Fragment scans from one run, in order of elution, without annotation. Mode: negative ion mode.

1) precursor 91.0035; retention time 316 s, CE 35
60.8388,81 / 65.0062,79 / 75.1016,100 / 78.8422,83 / 80.1633,72 / 81.1662,77

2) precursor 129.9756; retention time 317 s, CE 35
61.9881,100

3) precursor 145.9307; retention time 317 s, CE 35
56.6304,22 / 61.9879,100 / 66.2903,23 / 67.4318,20 / 73.8606,21 / 76.6778,21 / 85.1313,24 / 85.6955,22 / 93.6325,27 / 95.8935,24 / 99.7226,22 / 101.2321,24 / 126.5728,22

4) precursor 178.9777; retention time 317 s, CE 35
61.0773,12 / 74.0951,12 / 90.9978,100 / 134.9875,74

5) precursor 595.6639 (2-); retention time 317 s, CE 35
78.9588,38 / 111.0197,8 / 158.9253,23 / 272.9567,13 / 323.0289,6 / 384.9846,11 / 402.9945,29 / 442.1946,12 / 586.6588,8 / 595.6632,100 / 603.2634,10 / 788.3392,8 / 789.3323,7 / 796.2535,7

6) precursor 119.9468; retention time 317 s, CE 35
61.9881,100 / 62.7398,7 / 63.6599,6 / 82.5810,6 / 84.4696,6 / 91.3020,6 / 94.0262,8 / 112.7584,7

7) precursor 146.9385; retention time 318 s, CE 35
61.9881,100

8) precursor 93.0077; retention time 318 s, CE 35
53.0073,93 / 55.9906,88 / 59.1325,100 / 67.3923,87 / 68.3144,86 / 87.4020,85

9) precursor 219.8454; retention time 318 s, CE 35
146.9081,100 / 172.9946,83 / 195.9935,85 / 204.2394,98

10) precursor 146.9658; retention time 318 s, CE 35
61.9881,100

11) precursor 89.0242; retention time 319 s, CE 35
58.6278,16 / 59.0135,20 / 89.0242,100

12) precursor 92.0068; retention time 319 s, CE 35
56.1966,100 / 58.6182,97 / 60.7481,87 / 64.1214,83 / 69.2985,86 / 77.7610,91

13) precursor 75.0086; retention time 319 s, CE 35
55.5645,22 / 75.0085,100

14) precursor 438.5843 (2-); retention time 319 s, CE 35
78.9588,100 / 96.9690,30 / 111.0196,31 / 128.0345,46 / 139.2074,16 / 158.9250,45 / 173.5539,35 / 201.6205,16 / 345.1291,17 / 382.5800,16 / 384.9850,17 / 402.9956,40 / 438.5830,32 / 732.7210,17

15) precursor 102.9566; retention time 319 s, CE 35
51.6297,88 / 57.6894,100 / 76.7217,90 / 77.2404,94 / 86.8000,96 / 87.7655,96 / 90.1366,95 / 96.7723,95

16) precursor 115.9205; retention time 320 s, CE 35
59.8874,51 / 64.0837,48 / 88.0859,48 / 98.0247,47 / 99.9254,100 / 115.9202,72

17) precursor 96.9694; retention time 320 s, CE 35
59.5796,7 / 60.7116,7 / 78.9588,100 / 79.9570,46 / 81.8374,8

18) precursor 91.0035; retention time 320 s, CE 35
51.0378,82 / 52.9234,82 / 55.8902,83 / 75.0774,81 / 87.0228,100

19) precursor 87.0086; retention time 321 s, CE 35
50.8378,96 / 53.6328,100 / 56.4556,91

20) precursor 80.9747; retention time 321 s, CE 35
73.2743,83 / 73.5660,92 / 76.0336,100

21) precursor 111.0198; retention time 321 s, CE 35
53.6637,52 / 57.2660,52 / 78.9585,83 / 95.3432,53 / 100.0355,47 / 100.2650,55 / 100.4548,47 / 101.6045,51 / 111.0195,100

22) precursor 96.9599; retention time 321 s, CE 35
57.9309,8 / 78.9588,94 / 79.9572,44 / 96.9598,100

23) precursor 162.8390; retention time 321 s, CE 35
61.9879,69 / 71.0499,33 / 79.8757,30 / 83.0091,32 / 101.9220,32 / 118.9921,67 / 120.9313,37 / 162.8386,100

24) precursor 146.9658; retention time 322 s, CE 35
61.9881,100

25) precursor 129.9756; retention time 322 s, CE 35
61.9881,100

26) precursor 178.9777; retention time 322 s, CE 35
57.9842,14 / 70.9636,16 / 90.9979,100 / 91.1088,16 / 100.1088,15 / 125.9872,14 / 134.9877,100

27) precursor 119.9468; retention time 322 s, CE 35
52.2139,9 / 53.3677,10 / 61.9881,100 / 62.5087,10 / 73.7644,9 / 84.7415,8 / 97.0459,9 / 97.1870,10

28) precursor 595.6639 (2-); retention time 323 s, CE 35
78.9588,46 / 111.0196,16 / 119.9464,8 / 125.1079,8 / 158.9249,23 / 272.9565,19 / 323.0279,8 / 384.9839,19 / 402.9946,22 / 442.1942,14 / 586.6581,9 / 595.6632,100 / 603.2640,11 / 604.2664,8

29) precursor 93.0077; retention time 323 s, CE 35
52.0045,96 / 63.4162,92 / 68.2075,82 / 72.5958,82 / 80.8112,100

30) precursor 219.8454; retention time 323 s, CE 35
53.0199,75 / 145.1783,76 / 146.1350,79 / 174.8418,100 / 202.8676,70

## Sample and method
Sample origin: Vibrio cholerae
Instrument: Thermo Fusion Orbitrap
Method: rp neg
Strain: N16961 background
Material: bacterial cells
Sample: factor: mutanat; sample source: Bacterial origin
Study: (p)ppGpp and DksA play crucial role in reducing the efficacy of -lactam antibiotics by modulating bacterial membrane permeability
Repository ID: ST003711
